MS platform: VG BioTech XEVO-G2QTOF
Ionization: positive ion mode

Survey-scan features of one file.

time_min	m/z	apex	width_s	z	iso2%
0.99	84.0	2.8e2	8	-	-
1.34	82.0	6.7e1	25	-	-
2.67	163.0	2.7e2	13	-	-
5.89	433.2	2.2e1	7	-	-
5.90	265.2	1.9e1	63	-	-
11.12	142.1	8.6e1	10	-	-
11.15	101.1	5.3e1	9	-	-
11.41	104.0	3.7e1	11	-	-
13.08	114.0	3.9e1	9	-	-
